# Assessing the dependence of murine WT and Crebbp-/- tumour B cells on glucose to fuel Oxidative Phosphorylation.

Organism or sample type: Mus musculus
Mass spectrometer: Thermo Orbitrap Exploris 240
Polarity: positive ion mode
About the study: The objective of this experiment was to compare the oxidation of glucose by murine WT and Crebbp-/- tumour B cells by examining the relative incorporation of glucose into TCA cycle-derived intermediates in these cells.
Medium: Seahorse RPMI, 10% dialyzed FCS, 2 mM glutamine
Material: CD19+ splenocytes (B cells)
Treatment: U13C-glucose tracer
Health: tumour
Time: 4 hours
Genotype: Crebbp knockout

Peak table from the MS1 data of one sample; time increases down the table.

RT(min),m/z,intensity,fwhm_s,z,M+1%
7.81,388.129,8.6e4,10,-,-
7.81,226.993,8.5e4,19,-,-
7.81,394.189,6.9e4,20,-,-
7.81,548.185,6.8e4,8,-,-
7.81,569.252,6.1e4,10,-,-
7.81,286.238,5.8e4,6,-,-
7.81,283.165,5.8e4,8,-,-
7.83,315.128,7.6e5,9,1,15
7.83,151.048,3.4e5,10,-,-
7.83,213.101,2.7e5,23,-,-
7.83,315.115,1.6e5,8,-,-
7.83,152.093,1.5e5,10,-,-
7.83,526.203,1.3e5,8,-,-
7.83,436.142,7.2e4,11,-,-
7.83,226.107,6.8e4,84,-,-
7.83,493.107,6.6e4,6,-,-
7.83,139.050,5.8e4,24,-,-
7.83,187.031,5.5e4,6,-,-
7.84,171.076,2.7e5,10,-,-
7.84,477.162,2.5e5,6,-,-
7.84,461.184,2.2e5,6,1,19
7.84,225.054,2.1e5,11,-,-
7.84,542.180,1.5e5,7,-,-
7.84,447.692,1.3e5,33,2,39
7.84,197.117,7.0e4,9,-,-
7.84,257.165,6.1e4,31,-,-
7.86,185.032,3.8e5,12,-,-
7.86,170.062,2.7e5,12,-,-
7.86,340.154,1.5e5,11,-,-
7.86,381.150,1.4e5,10,-,-
7.86,89.071,7.7e4,24,-,-
7.86,85.076,7.3e4,10,-,-
7.86,212.110,6.7e4,13,-,-
7.86,126.137,5.9e4,25,-,-
7.86,526.215,5.5e4,7,-,-
7.86,283.227,5.4e4,26,-,-
7.87,447.169,1.0e5,6,-,-
7.87,463.146,9.7e4,8,-,-
7.87,317.077,6.5e4,8,-,-
7.87,80.037,5.6e4,14,-,-
